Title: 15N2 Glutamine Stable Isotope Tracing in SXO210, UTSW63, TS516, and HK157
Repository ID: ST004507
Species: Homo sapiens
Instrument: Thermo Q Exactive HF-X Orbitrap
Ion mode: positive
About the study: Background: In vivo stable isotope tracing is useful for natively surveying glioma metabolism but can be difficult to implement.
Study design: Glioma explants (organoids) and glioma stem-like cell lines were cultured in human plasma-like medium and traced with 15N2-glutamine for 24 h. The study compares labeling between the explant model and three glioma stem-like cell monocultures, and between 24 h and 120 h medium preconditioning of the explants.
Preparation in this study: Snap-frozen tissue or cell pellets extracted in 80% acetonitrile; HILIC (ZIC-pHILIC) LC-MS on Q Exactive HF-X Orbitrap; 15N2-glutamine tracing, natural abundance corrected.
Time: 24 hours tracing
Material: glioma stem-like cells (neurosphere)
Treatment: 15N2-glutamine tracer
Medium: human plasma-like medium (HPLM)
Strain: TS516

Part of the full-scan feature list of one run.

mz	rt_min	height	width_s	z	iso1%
234.917	11.11	2.8e4	68	-	-
107.966	11.11	2.5e4	43	-	-
89.079	11.11	2.4e4	66	-	-
149.059	11.11	2.4e4	32	-	-
149.044	11.13	3.2e4	28	-	-
446.082	11.17	3.7e4	12	-	-
424.100	11.19	8.2e4	12	-	-
224.837	11.19	4.4e4	12	-	-
381.078	11.19	2.4e4	100	-	-
302.822	11.21	2.7e4	12	-	-
300.821	11.21	2.3e4	8	-	-
286.848	11.23	4.5e4	8	-	-
164.127	11.23	4.1e4	28	-	-
280.849	11.23	3.5e4	12	-	-
224.907	11.25	2.8e4	9	-	-
90.074	11.31	5.0e4	12	-	-
178.035	11.31	2.5e4	58	-	-
193.133	11.33	2.4e4	38	-	-
122.083	11.35	9.3e4	26	-	-
420.831	11.35	2.6e4	50	-	-
316.949	11.35	2.5e4	9	-	-
118.068	11.37	4.1e4	21	-	-
199.998	11.41	6.0e4	42	-	-
252.048	11.41	2.8e4	83	-	-
454.867	11.41	2.6e4	47	-	-
89.071	11.43	5.3e4	8	-	-
239.113	11.43	4.0e4	16	-	-
175.118	11.43	3.0e4	67	-	-
290.883	11.43	2.4e4	63	-	-
298.186	11.45	2.0e5	21	-	-
148.060	11.45	2.9e4	38	-	-
146.925	11.47	5.1e4	27	-	-
105.042	11.47	4.3e4	29	-	-
82.945	11.47	4.1e4	59	-	-
122.073	11.47	2.4e4	48	-	-
159.112	11.47	2.4e4	50	-	-
464.079	11.49	1.2e5	11	1	18
486.061	11.49	5.0e4	9	-	-
476.796	11.49	2.6e4	8	-	-
122.088	11.49	2.5e4	23	-	-
268.131	11.49	2.5e4	34	-	-
180.894	11.49	2.4e4	30	-	-
239.148	11.49	2.3e4	11	-	-
189.159	11.51	3.2e5	13	1	11
523.995	11.51	6.8e4	21	-	-
299.189	11.51	3.7e4	25	-	-
319.876	11.51	2.3e4	19	-	-
202.068	11.52	2.7e4	29	-	-
178.986	11.52	2.6e4	27	-	-
448.119	11.54	3.1e4	8	-	-
545.977	11.54	2.7e4	11	-	-
369.248	11.60	3.3e4	22	-	-
454.875	11.60	2.6e4	12	-	-
218.936	11.60	2.5e4	28	-	-
625.002	11.62	1.0e5	14	-	-
224.062	11.62	2.5e4	18	-	-
170.128	11.64	2.4e5	100	-	-
603.020	11.64	1.8e5	13	1	17
598.064	11.64	7.8e4	9	-	-
640.976	11.64	7.5e4	11	-	-
185.128	11.64	3.9e4	16	-	-
422.034	11.64	3.1e4	9	-	-
150.026	11.64	3.0e4	25	-	-
97.028	11.66	1.0e5	13	-	-
102.127	11.66	5.9e4	29	-	-
426.990	11.66	5.0e4	13	-	-
646.984	11.66	4.3e4	12	-	-
177.086	11.66	2.8e4	30	-	-
85.076	11.66	2.7e4	16	-	-
684.940	11.66	2.7e4	8	-	-
76.075	11.68	8.4e4	19	-	-
662.958	11.68	6.2e4	12	-	-
618.995	11.70	6.9e4	13	-	-
412.887	11.70	3.0e4	36	-	-
394.946	11.70	2.5e4	23	-	-
250.037	11.72	3.2e4	23	-	-
465.143	11.74	4.9e4	15	-	-
341.002	11.74	4.7e4	9	-	-
244.932	11.74	4.4e4	41	-	-
432.084	11.74	2.9e4	68	-	-
171.131	11.74	2.5e4	72	-	-
107.085	11.74	2.5e4	50	-	-
200.967	11.76	2.7e4	40	-	-
168.945	11.78	3.8e4	42	-	-
74.097	11.82	7.1e4	40	-	-
390.981	11.82	3.4e4	39	-	-
392.909	11.82	2.5e4	25	-	-
115.086	11.84	1.9e5	19	-	-
151.096	11.84	2.8e4	20	-	-
149.059	11.84	2.7e4	18	-	-
204.097	11.84	2.6e4	9	-	-
338.907	11.84	2.5e4	27	-	-
177.060	11.86	2.6e4	11	-	-
202.885	11.88	2.8e4	56	-	-
487.211	11.90	1.7e5	22	-	-
134.100	11.92	6.4e4	12	-	-
122.106	11.92	6.0e4	23	-	-
525.167	11.92	3.0e4	15	-	-
352.970	11.93	2.7e4	56	-	-
122.083	11.95	1.0e5	28	-	-
214.983	11.95	3.3e4	139	-	-
290.883	11.95	2.4e4	23	-	-
90.074	11.97	4.4e4	8	-	-
139.061	11.97	3.9e4	46	-	-
130.061	11.97	3.0e4	20	-	-
118.064	11.97	2.7e4	13	-	-
160.096	11.97	2.6e4	82	-	-
122.073	11.97	2.4e4	14	-	-
509.194	11.99	4.9e4	15	-	-
115.094	11.99	2.4e4	11	-	-
150.112	12.01	3.0e5	246	1	5
488.215	12.01	4.3e4	16	-	-
382.875	12.01	3.7e4	14	-	-
241.091	12.01	2.5e4	8	-	-
122.078	12.03	4.8e4	7	-	-
208.934	12.03	3.3e4	25	-	-
299.942	12.03	2.5e4	18	-	-
270.953	12.03	2.5e4	25	-	-
432.886	12.03	2.4e4	18	-	-
281.050	12.03	2.3e4	15	-	-
123.080	12.05	2.7e4	13	-	-
252.971	12.05	2.6e4	15	-	-
356.068	12.05	2.4e4	27	-	-
200.967	12.05	2.3e4	26	-	-
122.073	12.07	2.4e4	16	-	-
153.090	12.09	2.8e4	11	-	-
371.996	12.11	2.9e4	21	-	-
138.066	12.11	2.3e4	29	-	-
184.144	12.13	6.5e4	26	-	-
184.888	12.13	4.7e4	30	-	-
412.887	12.13	2.8e4	25	-	-
122.057	12.15	4.7e4	12	-	-
299.923	12.15	2.4e4	66	-	-
122.078	12.17	4.1e4	15	-	-
216.836	12.17	3.1e4	13	-	-
157.097	12.17	2.9e4	19	-	-
200.862	12.19	5.8e4	26	-	-
256.857	12.19	3.7e4	18	-	-
112.075	12.19	2.8e4	39	-	-
456.816	12.21	4.2e4	7	-	-
90.074	12.21	3.4e4	5	-	-
240.883	12.21	3.3e4	29	-	-
325.159	12.21	3.1e4	21	-	-
394.946	12.21	2.7e4	22	-	-
296.102	12.21	2.6e4	9	-	-
178.880	12.23	3.4e4	27	-	-
129.102	12.23	2.5e4	11	-	-
472.790	12.25	2.7e4	18	-	-
132.076	12.27	3.8e5	5	-	-
122.082	12.27	1.1e5	7	-	-
162.906	12.27	7.1e4	23	-	-
328.159	12.27	2.6e4	11	-	-
90.074	12.29	5.0e4	9	-	-
224.836	12.29	4.7e4	9	-	-
122.096	12.29	3.2e4	42	-	-
454.876	12.29	2.7e4	36	-	-
89.073	12.29	2.4e4	22	-	-
606.366	12.31	2.7e4	6	-	-
178.985	12.31	2.7e4	50	-	-
370.120	12.31	2.4e4	15	-	-
107.085	12.32	3.2e4	47	-	-
157.133	12.34	5.7e4	54	-	-
224.833	12.38	5.6e4	13	-	-
372.070	12.38	2.7e4	46	-	-
122.078	12.40	5.0e4	9	-	-
96.927	12.40	2.6e4	14	-	-
132.076	12.42	2.9e5	6	-	-
122.073	12.42	2.8e4	50	-	-
139.987	12.42	2.4e4	21	-	-
439.839	12.42	2.3e4	13	-	-
110.060	12.44	2.7e4	29	-	-
88.112	12.46	5.5e4	110	-	-
281.037	12.46	2.7e4	18	-	-
112.075	12.46	2.7e4	14	-	-
262.977	12.48	3.4e4	48	-	-
331.943	12.48	2.9e4	41	-	-
209.012	12.48	2.7e4	20	-	-
352.936	12.48	2.5e4	53	-	-
588.799	12.48	2.4e4	33	-	-
480.850	12.48	2.4e4	8	-	-
206.066	12.50	3.2e4	78	-	-
167.110	12.50	2.8e4	27	-	-
299.060	12.54	2.9e4	91	-	-
281.050	12.54	2.8e4	20	-	-
158.153	12.56	4.8e4	41	-	-
157.097	12.56	2.6e4	14	-	-
300.860	12.58	2.6e4	37	-	-
90.074	12.60	4.3e4	22	-	-
316.954	12.60	3.3e4	83	-	-
118.110	12.60	2.5e4	32	-	-
250.037	12.62	2.4e4	6	-	-
144.023	12.64	1.0e5	22	-	-
334.910	12.64	3.3e4	63	-	-
338.340	12.66	2.7e4	16	-	-
160.901	12.68	3.5e5	112	-	-
176.875	12.68	5.2e4	9	-	-
169.133	12.68	2.9e4	32	-	-
158.081	12.68	2.8e4	23	-	-
151.096	12.68	2.6e4	14	-	-
690.793	12.68	2.3e4	11	-	-
246.180	12.70	1.5e5	21	1	18
208.117	12.70	1.2e5	285	-	-
74.060	12.70	1.1e5	12	-	-
122.056	12.70	7.5e4	44	-	-
74.097	12.70	7.0e4	36	-	-
119.081	12.70	4.4e4	21	-	-
338.907	12.70	3.3e4	32	-	-
542.813	12.70	2.6e4	44	-	-
132.076	12.71	1.2e5	8	-	-
195.122	12.71	3.3e4	11	-	-
237.992	12.71	2.6e4	35	-	-
365.206	12.71	2.5e4	88	-	-
224.127	12.71	2.5e4	7	-	-
147.076	12.73	4.8e4	18	-	-
311.133	12.73	3.4e4	25	-	-
371.996	12.73	3.0e4	61	-	-
72.081	12.75	5.4e4	30	-	-
388.991	12.75	2.9e4	37	-	-
245.070	12.75	2.7e4	35	-	-
194.153	12.75	2.6e4	23	-	-
251.053	12.77	4.4e4	40	-	-
82.026	12.77	2.8e4	11	-	-
134.936	12.77	2.4e4	26	-	-
89.086	12.77	2.4e4	159	-	-
160.096	12.79	3.1e4	9	-	-
388.225	12.79	2.8e4	77	-	-
315.078	12.81	8.4e4	20	-	-
248.034	12.81	8.0e4	55	-	-
581.972	12.81	6.8e4	9	-	-
523.940	12.81	3.6e4	11	-	-
124.085	12.81	3.3e4	40	-	-
130.061	12.81	3.3e4	48	-	-
299.922	12.81	3.1e4	30	-	-
454.876	12.81	2.9e4	25	-	-
304.065	12.83	1.5e5	11	-	-
130.049	12.83	8.3e4	34	-	-
403.995	12.83	8.1e4	12	-	-
212.055	12.83	6.8e4	12	-	-
167.996	12.83	4.9e4	22	-	-
286.055	12.83	3.9e4	8	-	-
419.968	12.83	3.7e4	8	-	-
410.003	12.83	3.6e4	11	-	-
485.985	12.83	3.6e4	13	-	-
397.987	12.83	3.1e4	9	-	-
281.037	12.83	3.1e4	16	-	-
193.133	12.83	3.0e4	47	-	-
177.086	12.83	2.7e4	32	-	-
178.985	12.83	2.3e4	6	-	-
366.039	12.85	2.9e5	11	-	-
382.013	12.85	2.1e5	9	1	17
388.021	12.85	1.1e5	12	-	-
276.070	12.85	7.3e4	11	-	-
425.976	12.85	5.2e4	12	-	-
232.060	12.85	4.6e4	23	-	-
512.841	12.85	4.0e4	34	-	-
190.071	12.85	3.9e4	36	-	-
501.959	12.85	3.8e4	9	-	-
479.977	12.85	3.6e4	11	-	-
207.158	12.85	3.2e4	56	-	-
141.065	12.85	2.9e4	32	-	-
194.044	12.87	1.0e5	12	-	-
464.002	12.87	7.9e4	11	-	-
258.060	12.87	5.7e4	12	-	-
597.946	12.87	3.4e4	11	-	-
318.933	12.87	3.4e4	20	-	-
406.054	12.87	3.4e4	11	-	-
240.994	12.87	3.1e4	43	-	-
214.090	12.89	7.0e4	32	-	-
119.081	12.89	5.6e4	11	-	-
296.102	12.89	3.6e4	33	-	-
252.048	12.89	3.4e4	12	-	-
194.084	12.89	2.9e4	11	-	-
281.050	12.89	2.5e4	18	-	-
346.046	12.89	2.5e4	5	-	-
191.076	12.91	8.8e4	18	-	-
129.102	12.91	5.4e4	14	-	-
385.027	12.91	4.9e4	15	-	-
169.094	12.91	4.7e4	14	-	-
207.050	12.91	3.6e4	23	-	-
299.060	12.91	3.5e4	23	-	-
367.043	12.91	3.4e4	11	-	-
168.945	12.91	3.3e4	30	-	-
356.068	12.91	2.4e4	11	-	-
383.216	12.93	4.0e4	16	-	-
139.050	12.93	3.1e4	22	-	-
240.094	12.93	3.0e4	12	-	-
171.132	12.93	2.9e4	57	-	-
300.860	12.93	2.5e4	18	-	-
189.073	12.95	1.3e5	186	-	-
270.953	12.95	5.4e4	37	-	-
85.084	12.95	4.7e4	20	-	-
110.060	12.95	3.0e4	27	-	-
115.094	12.95	3.0e4	34	-	-
153.981	12.95	2.9e4	13	-	-
159.112	12.95	2.9e4	28	-	-
254.979	12.97	8.4e4	39	-	-
172.975	12.99	6.1e4	39	-	-
363.045	12.99	4.7e4	18	-	-
239.138	12.99	2.7e4	41	-	-
536.858	13.01	3.0e4	28	-	-
126.970	13.03	2.6e5	36	-	-
140.985	13.03	1.9e5	37	-	-
122.057	13.03	5.4e4	19	-	-
235.080	13.03	2.6e4	8	-	-
122.106	13.05	6.6e4	20	-	-
156.990	13.05	2.6e4	13	-	-
466.139	13.05	2.6e4	19	-	-
250.024	13.07	1.6e5	36	-	-
292.934	13.07	3.8e4	23	-	-
222.984	13.07	3.4e4	22	-	-
202.068	13.07	3.0e4	61	-	-
352.936	13.07	3.0e4	20	-	-
130.061	13.07	2.8e4	28	-	-
194.997	13.07	2.6e4	14	-	-
338.340	13.07	2.5e4	19	-	-
204.097	13.08	2.8e4	11	-	-
122.073	13.08	2.7e4	109	-	-
470.841	13.08	2.5e4	11	-	-
104.107	13.10	8.0e4	6	-	-
144.065	13.10	5.7e4	14	-	-
160.096	13.10	3.4e4	14	-	-
196.877	13.10	3.3e4	18	-	-
232.997	13.10	2.9e4	33	-	-
337.933	13.10	2.8e4	6	-	-
314.917	13.12	1.2e5	144	-	-
144.982	13.12	2.9e4	32	-	-
137.070	13.14	3.8e5	29	1	8
215.027	13.14	2.4e4	9	-	-
136.061	13.16	2.1e5	217	-	-
213.159	13.16	3.7e4	47	-	-
195.122	13.16	3.5e4	47	-	-
118.062	13.16	2.6e4	226	-	-
276.961	13.18	7.2e4	35	-	-
223.080	13.18	4.3e4	14	-	-
252.048	13.18	3.3e4	12	-	-
107.085	13.18	2.8e4	16	-	-
588.799	13.20	2.8e4	28	-	-
412.887	13.22	3.2e4	27	-	-
89.086	13.22	2.5e4	82	-	-
339.969	13.24	4.9e4	22	-	-
224.062	13.24	2.4e4	28	-	-
90.074	13.26	4.9e4	11	-	-
332.047	13.26	4.4e4	12	-	-
454.856	13.26	3.3e4	16	-	-
263.081	13.26	2.5e4	14	-	-
484.826	13.28	7.7e4	30	-	-
122.088	13.28	3.2e4	35	-	-
112.086	13.30	1.5e5	137	-	-
393.907	13.30	3.7e4	25	-	-
82.945	13.30	3.4e4	23	-	-
122.084	13.30	3.2e4	8	-	-
786.781	13.30	2.9e4	28	-	-
121.101	13.30	2.7e4	9	-	-
365.206	13.30	2.6e4	9	-	-
335.944	13.32	2.1e5	98	-	-
432.084	13.32	3.3e4	50	-	-
129.065	13.32	3.2e4	14	-	-
318.933	13.32	3.1e4	15	-	-
237.992	13.32	2.8e4	23	-	-
338.340	13.32	2.6e4	13	-	-
299.942	13.34	3.6e4	39	-	-
337.933	13.34	3.3e4	19	-	-
334.909	13.34	3.2e4	5	-	-
355.010	13.34	3.1e4	37	-	-
456.811	13.34	3.0e4	23	-	-
112.112	13.34	2.8e4	33	-	-
90.074	13.36	6.4e4	7	-	-
175.114	13.36	6.0e4	8	-	-
421.172	13.36	5.3e4	11	-	-
219.026	13.36	3.8e4	23	-	-
150.026	13.36	3.5e4	43	-	-
112.075	13.36	3.4e4	55	-	-
120.023	13.36	2.7e4	15	-	-
296.101	13.36	2.5e4	32	-	-
411.918	13.36	2.5e4	9	-	-
316.949	13.38	8.4e4	15	-	-
376.970	13.38	5.0e4	44	-	-
338.907	13.38	4.3e4	11	-	-
77.071	13.38	4.1e4	36	-	-
336.943	13.38	3.4e4	19	-	-
233.967	13.40	4.6e4	16	-	-
97.076	13.40	3.8e4	67	-	-
439.839	13.40	3.0e4	8	-	-
157.108	13.40	2.7e4	7	-	-
455.813	13.40	2.7e4	20	-	-
175.113	13.42	9.3e4	15	-	-
375.901	13.42	6.5e4	35	-	-
372.099	13.42	5.8e4	50	-	-
480.850	13.42	3.2e4	12	-	-
386.151	13.44	3.2e4	14	-	-
239.148	13.44	2.4e4	13	-	-
298.943	13.45	3.3e5	124	-	-
468.853	13.45	2.4e5	171	-	-
454.813	13.45	9.9e4	159	-	-
297.959	13.45	7.5e4	15	-	-
175.103	13.45	2.9e4	27	-	-
104.107	13.45	2.9e4	21	-	-
157.097	13.45	2.3e4	46	-	-
393.946	13.47	2.2e5	117	-	-
175.123	13.47	2.1e5	20	-	-
